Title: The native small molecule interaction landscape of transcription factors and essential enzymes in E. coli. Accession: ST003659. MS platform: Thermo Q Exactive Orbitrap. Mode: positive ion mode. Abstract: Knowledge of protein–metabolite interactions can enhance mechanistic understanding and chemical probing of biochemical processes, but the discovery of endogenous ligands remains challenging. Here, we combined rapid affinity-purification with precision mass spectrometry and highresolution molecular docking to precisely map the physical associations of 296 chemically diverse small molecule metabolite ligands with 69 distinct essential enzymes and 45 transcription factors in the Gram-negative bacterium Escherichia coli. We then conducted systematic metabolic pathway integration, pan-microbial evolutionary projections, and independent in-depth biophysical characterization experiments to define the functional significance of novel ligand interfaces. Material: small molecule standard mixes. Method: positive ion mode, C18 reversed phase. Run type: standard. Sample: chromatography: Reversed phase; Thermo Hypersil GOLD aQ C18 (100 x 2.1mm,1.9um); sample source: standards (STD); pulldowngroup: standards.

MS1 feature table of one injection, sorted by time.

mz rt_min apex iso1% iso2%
395.315 5.26 2.3e4 - -
433.332 5.26 2.0e4 - -
308.295 5.28 4.6e4 - -
316.285 5.28 2.8e4 - -
264.241 5.28 1.8e4 - -
211.097 5.28 1.8e4 - -
372.348 5.30 6.2e4 - -
223.206 5.30 6.0e4 - -
766.439 5.30 5.9e4 - -
324.290 5.30 5.8e4 - -
354.337 5.30 4.5e4 - -
205.195 5.30 2.7e4 - -
423.309 5.30 2.6e4 - -
295.929 5.30 2.0e4 - -
388.255 5.30 1.9e4 - -
233.227 5.30 1.7e4 - -
371.327 5.31 1.4e5 23 -
382.148 5.31 1.4e5 25 -
387.322 5.31 8.5e4 - -
268.264 5.31 7.6e4 - -
298.246 5.31 2.1e4 - -
347.295 5.31 1.9e4 - -
397.332 5.33 4.1e4 - -
254.220 5.33 2.2e4 - -
329.269 5.35 3.5e4 - -
256.235 5.35 2.7e4 - -
197.190 5.35 2.0e4 - -
485.113 5.37 4.1e4 - -
300.061 5.37 3.5e4 - -
301.059 5.37 2.5e4 - -
354.271 5.37 2.2e4 - -
155.070 5.37 2.1e4 - -
321.241 5.39 2.1e5 19 -
311.295 5.39 1.8e5 20 -
299.258 5.39 1.6e5 21 -
614.524 5.39 4.0e4 - -
356.070 5.39 3.8e4 - -
423.273 5.39 3.7e4 - -
313.078 5.39 3.0e4 - -
401.290 5.39 2.7e4 - -
794.433 5.41 1.9e5 50 -
323.220 5.41 8.4e4 - -
421.259 5.41 5.3e4 - -
333.277 5.41 5.3e4 - -
343.304 5.41 4.3e4 - -
379.320 5.41 4.0e4 - -
283.226 5.41 4.0e4 - -
383.279 5.41 2.6e4 - -
301.180 5.41 2.0e4 - -
323.257 5.43 1.3e5 19 -
307.225 5.43 5.3e4 - -
361.237 5.43 4.2e4 - -
401.232 5.43 2.8e4 - -
326.270 5.43 2.7e4 - -
331.225 5.43 2.7e4 - -
266.256 5.43 2.7e4 - -
409.331 5.43 2.0e4 - -
289.216 5.43 1.9e4 - -
193.970 5.43 1.8e4 - -
335.096 5.44 2.1e5 - -
241.038 5.44 1.4e5 - -
239.059 5.44 1.2e5 - -
227.022 5.44 1.2e5 - -
224.063 5.44 1.0e5 - -
399.215 5.44 8.8e4 - -
225.061 5.44 7.1e4 - -
336.095 5.44 5.1e4 - -
239.076 5.44 4.9e4 - -
226.042 5.44 4.3e4 - -
397.294 5.44 2.2e4 - -
295.116 5.44 1.8e4 - -
238.078 5.46 6.5e4 - -
272.259 5.46 3.3e4 - -
379.283 5.46 3.2e4 - -
449.325 5.46 2.8e4 - -
450.322 5.48 1.8e5 - -
422.290 5.48 1.2e5 - -
452.338 5.48 8.1e4 - -
459.272 5.48 7.1e4 - -
436.306 5.48 6.5e4 - -
590.427 5.48 5.4e4 - -
546.401 5.48 5.1e4 - -
505.189 5.48 4.9e4 - -
373.098 5.48 4.0e4 - -
502.375 5.48 3.7e4 - -
277.143 5.48 3.6e4 - -
438.323 5.48 3.6e4 - -
357.066 5.48 2.9e4 - -
634.453 5.50 5.3e4 - -
678.479 5.50 5.2e4 - -
722.506 5.50 5.0e4 - -
285.279 5.50 4.4e4 - -
766.532 5.50 4.2e4 - -
355.319 5.50 3.0e4 - -
385.237 5.50 2.9e4 - -
311.147 5.50 1.9e4 - -
333.242 5.50 1.9e4 - -
363.252 5.50 1.9e4 - -
363.288 5.52 5.5e4 - -
323.295 5.52 2.9e4 - -
249.258 5.52 2.8e4 - -
365.194 5.52 2.7e4 - -
303.232 5.54 3.1e4 - -
310.311 5.54 2.9e4 - -
231.175 5.54 2.3e4 - -
327.272 5.55 1.5e5 - -
332.332 5.55 1.1e5 24 -
503.201 5.55 6.7e4 - -
350.267 5.55 3.4e4 - -
402.340 5.55 2.7e4 - -
311.313 5.55 2.4e4 - -
369.300 5.55 2.3e4 - -
268.272 5.55 2.3e4 - -
179.071 5.55 2.2e4 - -
359.131 5.57 1.5e5 - -
381.113 5.57 1.2e5 - -
250.086 5.57 9.5e4 - -
232.076 5.57 8.0e4 - -
167.034 5.57 8.0e4 - -
267.232 5.57 5.2e4 - -
283.282 5.57 3.7e4 - -
367.247 5.57 3.2e4 - -
367.265 5.57 3.1e4 - -
251.091 5.57 3.0e4 - -
269.230 5.57 2.9e4 - -
325.236 5.59 2.5e5 20 -
429.319 5.59 1.9e5 24 -
303.253 5.59 9.3e4 - -
380.337 5.59 8.3e4 - -
732.548 5.59 6.7e4 - -
381.337 5.59 6.2e4 - -
561.398 5.59 5.9e4 - -
211.206 5.59 4.7e4 - -
451.363 5.59 4.6e4 - -
363.326 5.59 3.5e4 - -
387.253 5.59 3.2e4 - -
299.201 5.59 2.6e4 - -
388.255 5.59 2.3e4 - -
209.078 5.59 1.9e4 - -
644.495 5.61 1.8e5 34 -
473.345 5.61 1.4e5 25 -
385.293 5.61 1.2e5 26 -
688.522 5.61 1.1e5 38 -
517.372 5.61 8.8e4 - -
343.284 5.61 4.0e4 - -
605.424 5.61 3.4e4 - -
160.990 5.61 3.1e4 - -
776.574 5.61 3.0e4 - -
329.268 5.61 2.3e4 - -
155.070 5.61 1.9e4 - -
393.299 5.63 7.7e4 - -
328.276 5.63 3.2e4 - -
399.274 5.63 3.0e4 - -
283.247 5.63 2.5e4 - -
205.970 5.63 2.3e4 - -
254.248 5.65 3.9e4 - -
282.251 5.65 3.1e4 - -
243.174 5.65 2.9e4 - -
349.237 5.65 2.8e4 - -
247.206 5.65 2.6e4 - -
428.337 5.67 1.4e5 29 -
336.326 5.67 7.5e4 - -
301.216 5.68 5.9e4 - -
289.252 5.68 5.2e4 - -
279.094 5.68 2.6e4 - -
354.337 5.68 2.5e4 - -
289.274 5.68 2.3e4 - -
351.306 5.68 2.2e4 - -
297.242 5.70 1.3e5 - -
275.258 5.70 1.1e5 - -
341.267 5.70 1.1e5 - -
242.248 5.70 9.5e4 - -
319.285 5.70 9.3e4 - -
286.274 5.70 7.8e4 - -
326.378 5.70 6.1e4 - -
413.289 5.70 5.5e4 - -
352.321 5.70 4.5e4 - -
377.305 5.70 3.0e4 - -
329.246 5.70 2.9e4 - -
453.283 5.70 2.6e4 - -
290.926 5.70 2.4e4 - -
450.321 5.72 1.3e5 - -
422.290 5.72 8.8e4 - -
407.337 5.72 6.9e4 - -
344.236 5.72 6.2e4 35 -
505.189 5.72 3.6e4 - -
529.307 5.72 3.5e4 - -
495.389 5.72 3.2e4 - -
327.232 5.72 3.1e4 - -
715.197 5.72 2.9e4 - -
259.206 5.72 2.8e4 - -
325.163 5.72 2.4e4 - -
153.127 5.72 2.1e4 - -
346.331 5.74 1.2e5 24 -
309.241 5.74 5.0e4 - -
270.251 5.74 3.3e4 - -
150.027 5.74 2.2e4 - -
431.265 5.74 2.1e4 - -
425.288 5.76 1.8e5 22 -
420.332 5.76 1.4e5 - -
171.138 5.76 1.1e5 - -
403.305 5.76 6.5e4 - -
281.295 5.76 5.3e4 - -
293.136 5.76 2.5e4 - -
245.100 5.76 2.4e4 - -
313.957 5.76 2.3e4 - -
682.364 5.78 1.7e5 43 -
668.348 5.78 1.2e5 - -
695.359 5.78 7.5e4 - -
361.253 5.78 4.2e4 - -
245.226 5.78 4.0e4 - -
355.070 5.79 2.2e5 26 -
737.231 5.79 1.1e5 - -
554.176 5.79 6.4e4 - -
407.315 5.79 3.9e4 - -
249.221 5.79 2.5e4 - -
280.264 5.81 2.0e5 22 -
497.279 5.81 1.1e5 33 -
322.265 5.81 1.0e5 - -
263.237 5.81 9.8e4 - -
419.234 5.81 9.3e4 - -
259.191 5.81 4.8e4 - -
419.301 5.81 3.4e4 - -
492.324 5.81 3.4e4 - -
257.190 5.81 3.0e4 - -
213.146 5.81 2.7e4 - -
179.071 5.81 2.5e4 - -
249.258 5.81 2.4e4 - -
315.253 5.83 2.0e5 - -
337.235 5.83 1.2e5 - -
311.256 5.83 9.4e4 - -
896.480 5.83 9.1e4 57 -
299.295 5.83 2.8e4 - -
437.362 5.83 2.5e4 - -
355.282 5.85 2.1e5 21 -
286.310 5.85 8.2e4 - -
327.202 5.85 6.5e4 - -
365.268 5.85 4.9e4 - -
394.353 5.86 2.4e5 - -
702.537 5.86 1.8e5 41 -
239.149 5.86 1.5e5 - -
283.175 5.86 9.9e4 - -
339.251 5.86 6.4e4 - -
619.440 5.86 6.1e4 - -
271.206 5.86 5.6e4 - -
790.589 5.86 4.3e4 - -
219.211 5.86 3.8e4 - -
272.258 5.86 3.1e4 - -
256.235 5.86 2.7e4 - -
151.097 5.86 2.7e4 - -
349.274 5.86 2.6e4 - -
382.284 5.86 2.5e4 - -
377.326 5.88 1.9e5 22 -
531.387 5.88 1.6e5 28 -
421.352 5.88 1.4e5 - -
575.413 5.88 1.1e5 34 -
746.563 5.88 9.7e4 46 -
350.327 5.88 6.6e4 - -
371.228 5.88 5.7e4 - -
333.300 5.88 5.3e4 - -
509.405 5.88 4.6e4 - -
553.431 5.88 3.9e4 - -
415.254 5.88 3.9e4 - -
789.719 5.90 8.9e4 - -
465.379 5.90 8.8e4 - -
256.300 5.90 6.1e4 - -
253.253 5.90 5.0e4 - -
251.237 5.90 4.2e4 - -
433.367 5.90 2.8e4 - -
300.290 5.92 2.0e5 23 -
311.166 5.92 4.1e4 - -
299.241 5.92 3.0e4 - -
268.272 5.92 2.4e4 - -
338.342 5.94 2.6e5 22 -
243.232 5.94 3.5e4 - -
287.237 5.94 3.0e4 - -
180.102 5.94 2.3e4 - -
312.290 5.95 1.2e5 - -
224.063 5.95 5.5e4 - -
298.274 5.95 3.2e4 - -
183.080 5.95 2.5e4 - -
300.061 5.97 2.3e5 - -
445.120 5.97 1.9e5 37 23
225.043 5.97 1.8e5 - -
298.081 5.97 1.7e5 - -
301.059 5.97 1.6e5 - -
297.046 5.97 1.2e5 - -
241.038 5.97 9.4e4 - -
239.059 5.97 9.4e4 - -
227.022 5.97 8.4e4 - -
404.159 5.97 7.9e4 - -
429.089 5.97 6.8e4 - -
239.076 5.97 6.2e4 - -
282.050 5.97 5.7e4 - -
335.256 5.97 5.6e4 - -
314.077 5.97 4.6e4 - -
343.305 5.97 3.8e4 - -
311.098 5.97 3.8e4 - -
225.061 5.97 3.5e4 - -
393.318 5.97 2.4e4 - -
278.246 5.99 1.6e5 - -
356.352 5.99 5.8e4 - -
375.324 5.99 4.9e4 - -
421.332 5.99 3.7e4 - -
349.182 5.99 2.6e4 - -
353.341 6.01 1.7e5 - -
425.325 6.01 2.7e4 - -
279.093 6.01 2.6e4 - -
427.305 6.03 5.1e4 - -
441.339 6.03 2.6e4 - -
391.320 6.03 2.2e4 - -
285.221 6.04 3.3e4 - -
381.206 6.06 2.2e5 23 -
353.287 6.06 1.1e5 - -
282.222 6.06 6.5e4 - -
405.334 6.06 6.3e4 - -
415.321 6.06 4.5e4 - -
397.368 6.06 3.3e4 - -
297.261 6.08 9.1e4 - -
293.136 6.10 2.7e4 - -
369.298 6.11 1.9e5 - -
270.279 6.11 1.3e5 - -
367.245 6.11 4.7e4 - -
479.394 6.11 4.3e4 - -
165.164 6.11 3.3e4 - -
628.499 6.13 2.6e5 40 -
421.180 6.13 2.2e5 - -
385.203 6.13 2.1e5 - -
415.237 6.13 1.9e5 - -
395.295 6.13 1.6e5 - -
378.266 6.13 1.6e5 - -
371.297 6.13 1.5e5 26 -
684.613 6.13 1.4e5 52 -
373.311 6.13 1.4e5 - -
351.251 6.13 1.3e5 - -
393.278 6.13 1.3e5 - -
420.313 6.13 1.2e5 - -
381.280 6.13 1.1e5 - -
367.227 6.13 1.1e5 - -
397.273 6.13 1.0e5 - -
159.699 6.13 1.0e5 - -
444.217 6.13 9.6e4 - -
399.259 6.13 9.6e4 - -
423.269 6.13 9.6e4 - -
529.178 6.13 9.2e4 - -
221.226 6.13 8.4e4 - -
423.177 6.13 8.2e4 - -
388.322 6.13 7.8e4 - -
337.292 6.13 7.4e4 - -
429.214 6.13 7.4e4 - -
387.227 6.13 7.2e4 - -
430.212 6.13 6.8e4 - -
458.232 6.13 6.6e4 - -
356.285 6.13 6.4e4 - -
435.204 6.13 6.2e4 - -
369.241 6.13 6.2e4 - -
453.191 6.13 5.9e4 - -
433.331 6.13 5.7e4 - -
423.383 6.13 5.7e4 - -
418.313 6.13 5.4e4 - -
760.578 6.13 5.3e4 - -
387.328 6.13 5.2e4 - -
295.263 6.13 5.0e4 - -
362.326 6.13 4.7e4 - -
273.221 6.13 4.4e4 - -
589.356 6.13 4.1e4 - -
389.326 6.13 3.8e4 - -
391.357 6.13 3.6e4 - -
269.174 6.13 3.5e4 - -
205.122 6.13 3.1e4 - -
408.368 6.15 1.9e5 34 -
672.526 6.15 1.7e5 41 -
391.342 6.15 1.3e5 - -
716.553 6.15 1.1e5 36 -
545.402 6.15 1.0e5 - -
344.316 6.15 8.5e4 - -
435.368 6.15 8.1e4 - -
435.345 6.15 7.8e4 - -
589.428 6.15 7.5e4 - -
309.278 6.15 4.5e4 - -
411.290 6.15 4.1e4 - -
327.252 6.15 3.6e4 - -
610.625 6.15 3.5e4 - -
303.231 6.15 3.3e4 - -
363.324 6.15 3.2e4 - -
361.310 6.15 3.1e4 - -
213.112 6.15 2.8e4 - -
304.261 6.17 2.4e5 19 -
265.253 6.17 1.9e5 23 -
501.376 6.17 1.9e5 28 -
247.242 6.17 8.7e4 - -
424.309 6.17 7.0e4 - -
370.302 6.17 4.7e4 - -
365.304 6.17 3.2e4 - -
628.195 6.18 1.1e5 - -
356.306 6.18 1.0e5 - -
303.289 6.18 7.1e4 - -
364.342 6.18 5.5e4 - -
403.282 6.20 1.8e5 - -
335.294 6.20 4.0e4 - -
